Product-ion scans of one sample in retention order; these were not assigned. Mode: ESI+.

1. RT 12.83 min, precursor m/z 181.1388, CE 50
MAJOR [>30%]: 74.0786
MODERATE [5-30%]: 65.7633; 72.7730; 98.1097; 135.7092; 147.4957; 154.2697; 157.0802

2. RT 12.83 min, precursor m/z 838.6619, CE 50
MAJOR [>30%]: 163.7312; 284.7538

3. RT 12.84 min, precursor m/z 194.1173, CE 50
MAJOR [>30%]: 135.0440; 194.1167
MODERATE [5-30%]: 58.0652; 107.0495

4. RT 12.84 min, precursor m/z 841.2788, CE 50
MAJOR [>30%]: 838.6656

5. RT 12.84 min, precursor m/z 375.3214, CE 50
MAJOR [>30%]: 58.4883; 66.2475; 71.4935; 72.1767; 82.9167; 118.3674; 120.4200; 140.5003

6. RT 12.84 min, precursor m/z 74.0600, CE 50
MAJOR [>30%]: 46.0651
MODERATE [5-30%]: 74.0603

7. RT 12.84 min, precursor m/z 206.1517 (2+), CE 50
MAJOR [>30%]: 206.1534
MODERATE [5-30%]: 58.0650; 84.0807; 118.8483; 128.1641; 168.1924; 257.4614; 338.2194

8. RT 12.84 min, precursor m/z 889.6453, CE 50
MAJOR [>30%]: 94.7004; 96.1453; 104.6989; 107.4058; 110.0712; 133.8909; 734.0718

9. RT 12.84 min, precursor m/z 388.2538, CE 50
MAJOR [>30%]: 55.6341; 64.2999; 67.0915; 106.7481; 136.1891; 275.4296; 279.6081

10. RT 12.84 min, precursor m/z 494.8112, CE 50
MAJOR [>30%]: 69.2559; 113.1452; 211.8960

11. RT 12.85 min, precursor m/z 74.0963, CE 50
MAJOR [>30%]: 74.0964
MODERATE [5-30%]: 46.0651

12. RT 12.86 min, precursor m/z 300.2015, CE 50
MAJOR [>30%]: 53.4692; 67.0368; 79.3460; 103.3152; 170.6316; 185.7168; 204.9786; 228.4210

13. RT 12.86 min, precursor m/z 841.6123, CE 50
MAJOR [>30%]: 464.2120; 524.2433; 525.6240; 558.3447; 561.7280; 574.8539; 628.2924; 685.6356; 765.4376; 827.6107

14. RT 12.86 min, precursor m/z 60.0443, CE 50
MAJOR [>30%]: 43.0178; 60.0444
MINOR [<5%]: 42.0339; 56.8327

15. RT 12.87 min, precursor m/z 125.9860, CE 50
MAJOR [>30%]: 71.9531; 84.9596; 108.0449

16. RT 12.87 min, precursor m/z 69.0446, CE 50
MAJOR [>30%]: 69.0447
MODERATE [5-30%]: 40.6654; 40.7533

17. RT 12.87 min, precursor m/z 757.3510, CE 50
MAJOR [>30%]: 84.0806; 110.0713; 129.1029; 398.7265; 433.2508

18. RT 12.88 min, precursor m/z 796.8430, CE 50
MAJOR [>30%]: 562.4651

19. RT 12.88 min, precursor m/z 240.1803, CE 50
MAJOR [>30%]: 50.1383; 62.9701; 68.7242; 71.9373; 95.3365; 97.6050; 201.1447

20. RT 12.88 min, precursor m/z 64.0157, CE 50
MAJOR [>30%]: 55.0601

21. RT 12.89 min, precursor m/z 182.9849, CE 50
MAJOR [>30%]: 42.2151; 53.9638; 64.6705; 81.2747; 117.7944

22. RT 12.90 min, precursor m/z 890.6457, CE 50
MAJOR [>30%]: 455.8417; 654.3615

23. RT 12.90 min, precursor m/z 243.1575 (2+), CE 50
MAJOR [>30%]: 55.8800; 57.3456; 65.7782; 68.7448; 109.4662; 120.1180; 169.2072; 174.3042

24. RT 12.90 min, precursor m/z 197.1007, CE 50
MAJOR [>30%]: 46.1577; 55.4304; 59.7010; 74.5491; 85.2157; 146.0869; 156.9916

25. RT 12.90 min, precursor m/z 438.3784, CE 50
MAJOR [>30%]: 94.2284; 228.4278; 268.0100; 416.1858; 425.9077

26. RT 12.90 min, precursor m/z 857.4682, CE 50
MAJOR [>30%]: 91.3232; 94.1988; 99.8308; 180.4712; 245.9484; 310.8359; 396.6354

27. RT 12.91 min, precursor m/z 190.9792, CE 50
MAJOR [>30%]: 53.9847; 63.9652; 111.0054; 136.1752

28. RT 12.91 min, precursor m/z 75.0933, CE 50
MAJOR [>30%]: 43.0120; 46.0650; 47.0684; 49.5864; 56.9403; 58.8319; 62.5995; 69.4508
MODERATE [5-30%]: 40.3395; 58.1776

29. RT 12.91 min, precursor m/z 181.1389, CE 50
MAJOR [>30%]: 61.0590; 74.0783
MODERATE [5-30%]: 121.0880; 181.1397

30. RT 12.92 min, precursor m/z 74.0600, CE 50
MAJOR [>30%]: 46.0651
MODERATE [5-30%]: 74.0603

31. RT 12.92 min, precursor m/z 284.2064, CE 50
MAJOR [>30%]: 52.8355; 144.8218; 217.3458; 257.5902

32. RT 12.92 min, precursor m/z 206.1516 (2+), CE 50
MAJOR [>30%]: 58.0653; 70.0655; 84.0811; 206.1529
MODERATE [5-30%]: 51.4469; 74.6905; 94.7040; 95.8005; 137.8833; 184.5857

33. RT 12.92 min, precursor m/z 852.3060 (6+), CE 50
MAJOR [>30%]: 631.0567; 3034.0403; 4629.6611

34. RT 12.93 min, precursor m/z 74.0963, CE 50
MAJOR [>30%]: 74.0964
MODERATE [5-30%]: 46.0651

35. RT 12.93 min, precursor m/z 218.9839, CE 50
MAJOR [>30%]: 51.4809; 52.5019; 53.6843; 67.2984; 84.0807; 95.3193; 125.4692; 136.9319; 194.6736

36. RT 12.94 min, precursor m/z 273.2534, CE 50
MAJOR [>30%]: 54.1402; 57.3253; 85.5173; 122.3202; 143.4678; 155.3154; 167.0730; 180.0823

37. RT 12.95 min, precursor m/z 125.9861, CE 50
MAJOR [>30%]: 108.0446
MODERATE [5-30%]: 42.9816; 65.0377

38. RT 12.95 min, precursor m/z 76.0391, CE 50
MAJOR [>30%]: 40.9380; 41.1910; 45.9971; 56.4080; 70.6742

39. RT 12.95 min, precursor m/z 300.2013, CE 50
MAJOR [>30%]: 71.9921; 71.9980; 88.1120; 90.8643

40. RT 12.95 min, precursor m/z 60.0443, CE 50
MAJOR [>30%]: 43.0178; 60.0443
MINOR [<5%]: 42.0337; 47.0393; 48.0320

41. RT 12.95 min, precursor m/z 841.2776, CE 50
MAJOR [>30%]: 604.3198

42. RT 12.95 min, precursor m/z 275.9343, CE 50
MAJOR [>30%]: 78.4321; 125.6859; 136.9316; 154.9410; 155.2052; 236.9131

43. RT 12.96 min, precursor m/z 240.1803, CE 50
MAJOR [>30%]: 55.1005; 69.4813; 75.3993; 76.3507; 86.1517; 96.6842; 223.7357

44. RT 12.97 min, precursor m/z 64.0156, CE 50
MAJOR [>30%]: 49.8927

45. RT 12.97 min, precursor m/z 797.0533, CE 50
MAJOR [>30%]: 1954.4601; 3181.6536

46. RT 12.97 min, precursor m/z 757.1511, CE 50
MAJOR [>30%]: 84.0802; 110.0714; 187.9753; 206.0600; 627.7972

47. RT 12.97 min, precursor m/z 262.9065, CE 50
MAJOR [>30%]: 75.5472; 119.8041; 164.9300; 178.2017

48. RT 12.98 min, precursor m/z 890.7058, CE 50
MAJOR [>30%]: 634.7279

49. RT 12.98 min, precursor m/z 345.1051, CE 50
MAJOR [>30%]: 50.3063; 64.1516; 133.0116; 173.0921; 195.5859; 228.4330; 254.1099

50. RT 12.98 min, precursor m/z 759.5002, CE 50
MAJOR [>30%]: 98.8592; 172.0985; 346.8391; 453.6583

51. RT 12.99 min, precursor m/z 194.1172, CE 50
MAJOR [>30%]: 58.0649; 135.0441; 194.1174
MODERATE [5-30%]: 56.0343; 107.0493

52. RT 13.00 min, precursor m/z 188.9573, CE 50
MAJOR [>30%]: 59.7430; 74.2134; 88.9771; 94.2338; 95.2706; 106.9050; 115.6451; 122.1639; 143.6011

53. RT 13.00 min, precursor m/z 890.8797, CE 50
MAJOR [>30%]: 443.9859; 568.2502; 706.7658

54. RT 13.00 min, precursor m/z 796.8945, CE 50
MAJOR [>30%]: 762.4111

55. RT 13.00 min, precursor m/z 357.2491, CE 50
MAJOR [>30%]: 70.0654; 84.0810; 168.0441; 298.3014

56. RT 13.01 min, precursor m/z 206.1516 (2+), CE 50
MAJOR [>30%]: 58.0651; 84.0808; 206.1521; 224.1764
MODERATE [5-30%]: 60.7834; 115.9618; 155.4261; 195.1508; 329.7885

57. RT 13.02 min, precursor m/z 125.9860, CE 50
MAJOR [>30%]: 108.0446
MODERATE [5-30%]: 44.0633

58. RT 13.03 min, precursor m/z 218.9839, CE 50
MAJOR [>30%]: 77.9624; 89.2547; 136.9309; 154.9423

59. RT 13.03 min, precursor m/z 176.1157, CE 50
MAJOR [>30%]: 60.0556; 70.0651; 71.0683
MODERATE [5-30%]: 61.0527; 61.0589; 69.9664; 116.0711; 117.0747; 131.1008; 159.0957

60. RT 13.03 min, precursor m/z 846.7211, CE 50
MAJOR [>30%]: 94.3948; 110.0715; 129.7109; 137.4447; 139.6031; 417.2560

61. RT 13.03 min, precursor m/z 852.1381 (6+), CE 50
MAJOR [>30%]: 822.9186; 991.8378; 1373.8448; 2377.2908

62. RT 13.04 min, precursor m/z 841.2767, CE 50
MAJOR [>30%]: 974.0977; 1051.5298; 1590.7391

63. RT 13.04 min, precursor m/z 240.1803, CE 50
MAJOR [>30%]: 55.1609; 63.3057; 76.2814; 80.9696; 84.2645; 192.8090

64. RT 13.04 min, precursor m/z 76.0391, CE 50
MAJOR [>30%]: 56.9877; 70.2992

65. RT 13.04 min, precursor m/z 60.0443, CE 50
MAJOR [>30%]: 43.0178; 60.0443
MINOR [<5%]: 42.0337; 50.9675; 53.0733

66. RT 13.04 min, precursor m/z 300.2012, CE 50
MAJOR [>30%]: 56.5933; 63.9714; 80.5818; 89.0596; 95.1868; 136.3220; 147.9054; 152.7972

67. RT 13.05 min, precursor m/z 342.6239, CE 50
MAJOR [>30%]: 66.8377; 74.5213; 90.1997; 213.0938; 319.7092

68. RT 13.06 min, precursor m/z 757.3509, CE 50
MAJOR [>30%]: 84.0809; 86.0966; 110.0715
MODERATE [5-30%]: 95.1002; 97.8997; 120.0807; 540.0678

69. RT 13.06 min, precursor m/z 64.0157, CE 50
MAJOR [>30%]: 58.9913

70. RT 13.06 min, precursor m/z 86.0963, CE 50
MAJOR [>30%]: 47.7308; 86.0966

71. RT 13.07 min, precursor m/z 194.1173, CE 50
MAJOR [>30%]: 58.0651; 135.0440; 194.1168
MODERATE [5-30%]: 67.0313; 107.0495

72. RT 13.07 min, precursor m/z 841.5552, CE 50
MAJOR [>30%]: 416.8775; 537.9084

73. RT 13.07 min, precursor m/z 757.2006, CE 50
MAJOR [>30%]: 84.0807; 86.0966; 91.9372; 110.0712; 120.0808; 129.1023; 136.9285; 184.8479

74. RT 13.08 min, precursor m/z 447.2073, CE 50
MAJOR [>30%]: 58.1230; 69.4389; 75.4920; 80.6363; 100.8929; 104.7512; 175.1193; 203.5675

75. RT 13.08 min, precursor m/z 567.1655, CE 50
MAJOR [>30%]: 154.8421; 223.8379; 291.0702; 402.3533; 501.3195

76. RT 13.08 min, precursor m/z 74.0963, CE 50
MAJOR [>30%]: 74.0964
MODERATE [5-30%]: 46.0651

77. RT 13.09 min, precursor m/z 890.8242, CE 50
MAJOR [>30%]: 489.2159; 877.3475

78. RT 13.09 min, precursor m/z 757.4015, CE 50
MAJOR [>30%]: 84.0807; 86.0965; 110.0714; 120.0805; 129.1025; 315.9580
MODERATE [5-30%]: 115.8435; 159.0915

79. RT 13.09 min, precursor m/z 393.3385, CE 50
MAJOR [>30%]: 322.2521
MODERATE [5-30%]: 97.8359; 221.9518

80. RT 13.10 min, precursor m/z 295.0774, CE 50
MAJOR [>30%]: 53.7540; 56.2290; 67.2772; 105.5063; 105.5749; 126.4147; 142.2310; 144.5749; 239.4478

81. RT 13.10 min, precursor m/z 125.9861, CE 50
MAJOR [>30%]: 108.0445
MODERATE [5-30%]: 54.7856; 65.1434

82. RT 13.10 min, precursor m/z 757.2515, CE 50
MAJOR [>30%]: 84.0808; 110.0715; 240.7156
MODERATE [5-30%]: 233.6547; 429.0970

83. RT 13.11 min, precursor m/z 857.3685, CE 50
MAJOR [>30%]: 143.5831; 367.1515; 369.1442; 795.7450

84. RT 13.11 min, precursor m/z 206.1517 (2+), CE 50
MAJOR [>30%]: 84.0809; 206.1533
MODERATE [5-30%]: 62.0852; 67.4233; 72.4402

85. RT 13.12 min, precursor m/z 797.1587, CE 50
MAJOR [>30%]: 797.2789; 1013.9186

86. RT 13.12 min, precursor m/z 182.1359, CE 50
MAJOR [>30%]: 74.0789; 93.1187; 133.0743; 139.1240; 156.8497

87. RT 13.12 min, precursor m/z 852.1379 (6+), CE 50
MAJOR [>30%]: 456.4076; 707.3913; 707.5736; 1675.8435

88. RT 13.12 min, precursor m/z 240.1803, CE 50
MAJOR [>30%]: 61.8690; 73.3165; 81.2177; 90.1863; 98.4975; 111.0135; 129.6665

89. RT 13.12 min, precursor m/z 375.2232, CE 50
MAJOR [>30%]: 84.0815; 100.0756; 117.1025; 375.2252

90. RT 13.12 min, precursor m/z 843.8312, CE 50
MAJOR [>30%]: 110.0715; 213.1297; 248.9464; 448.6532

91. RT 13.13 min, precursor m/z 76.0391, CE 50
MAJOR [>30%]: 65.4005; 72.6782; 76.0395

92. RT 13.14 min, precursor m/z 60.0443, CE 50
MAJOR [>30%]: 43.0178; 60.0443
MINOR [<5%]: 42.0338

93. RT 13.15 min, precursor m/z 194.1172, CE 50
MAJOR [>30%]: 135.0440; 194.1176
MODERATE [5-30%]: 58.0653; 107.0493; 146.0272

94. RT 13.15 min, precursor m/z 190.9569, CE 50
MAJOR [>30%]: 49.0519; 49.4221; 54.3792; 64.6673; 108.9044; 149.5448; 187.7525

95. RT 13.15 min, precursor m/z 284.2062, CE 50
MAJOR [>30%]: 53.9886; 76.2943; 81.9896; 94.6628; 270.2987

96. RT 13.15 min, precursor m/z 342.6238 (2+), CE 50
MAJOR [>30%]: 82.6021; 103.5334; 148.3422; 157.9758; 190.2257; 214.3528; 310.1114

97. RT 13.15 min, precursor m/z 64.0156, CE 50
MAJOR [>30%]: 50.2110; 52.3710; 53.0162; 59.4328

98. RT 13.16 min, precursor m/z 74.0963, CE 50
MAJOR [>30%]: 74.0964
MODERATE [5-30%]: 46.0651

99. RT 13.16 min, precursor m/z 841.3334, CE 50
MAJOR [>30%]: 436.1966; 530.2908

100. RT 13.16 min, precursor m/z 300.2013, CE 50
MAJOR [>30%]: 53.2785; 102.4684; 109.5417; 111.6707; 124.3668; 184.4657; 228.4284; 272.5592

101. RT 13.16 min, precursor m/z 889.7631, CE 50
MAJOR [>30%]: 110.0711; 263.7841; 579.3618; 601.8029

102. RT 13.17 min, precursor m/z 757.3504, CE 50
MAJOR [>30%]: 84.0807; 86.0965; 110.0716; 110.9716; 120.0809; 631.0391

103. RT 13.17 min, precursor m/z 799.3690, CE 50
MAJOR [>30%]: 84.0807; 86.0965; 110.0715; 156.8881

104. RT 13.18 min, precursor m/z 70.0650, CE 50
MAJOR [>30%]: 70.0651
MINOR [<5%]: 54.2209

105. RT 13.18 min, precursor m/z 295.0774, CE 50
MAJOR [>30%]: 86.8610; 173.7728; 197.0984

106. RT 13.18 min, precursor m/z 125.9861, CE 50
MAJOR [>30%]: 108.0445
MODERATE [5-30%]: 60.0350; 121.8771

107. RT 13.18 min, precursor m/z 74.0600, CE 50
MAJOR [>30%]: 46.0651
MODERATE [5-30%]: 74.0601

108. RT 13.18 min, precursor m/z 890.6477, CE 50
MAJOR [>30%]: 654.3600

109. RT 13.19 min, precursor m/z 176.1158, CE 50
MAJOR [>30%]: 60.0556; 70.0651; 71.0684
MODERATE [5-30%]: 41.9650; 62.0558; 117.0740; 143.1874

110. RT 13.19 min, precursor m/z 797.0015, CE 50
MAJOR [>30%]: 971.3464; 5072.5405

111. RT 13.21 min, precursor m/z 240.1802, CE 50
MAJOR [>30%]: 53.5852; 66.4283; 82.2418; 106.3411

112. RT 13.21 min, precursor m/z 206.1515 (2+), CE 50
MAJOR [>30%]: 70.0655; 74.3016; 206.1521
MODERATE [5-30%]: 68.6833; 89.6103; 104.3159

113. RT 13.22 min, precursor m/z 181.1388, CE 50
MAJOR [>30%]: 74.0784
MODERATE [5-30%]: 61.0589; 121.0866; 181.1391

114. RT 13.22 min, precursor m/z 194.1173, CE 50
MAJOR [>30%]: 58.0651; 135.0442; 194.1172
MODERATE [5-30%]: 87.9971; 107.0493

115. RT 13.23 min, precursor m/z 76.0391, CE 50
MAJOR [>30%]: 40.4094; 50.5071; 73.0608; 76.0394

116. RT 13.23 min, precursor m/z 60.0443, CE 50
MAJOR [>30%]: 43.0178; 60.0443
MINOR [<5%]: 42.0337

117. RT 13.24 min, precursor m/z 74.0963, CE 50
MAJOR [>30%]: 74.0964
MODERATE [5-30%]: 46.0651

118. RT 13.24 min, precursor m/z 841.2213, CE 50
MAJOR [>30%]: 402.9995; 497.2943; 521.7476; 654.3634

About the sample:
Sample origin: Homo sapiens (uninfected)
Instrument: Thermo Orbitrap Exploris 240
Material: red blood cells
Time: 8 h
Dose: 41 µM
Health: uninfected
This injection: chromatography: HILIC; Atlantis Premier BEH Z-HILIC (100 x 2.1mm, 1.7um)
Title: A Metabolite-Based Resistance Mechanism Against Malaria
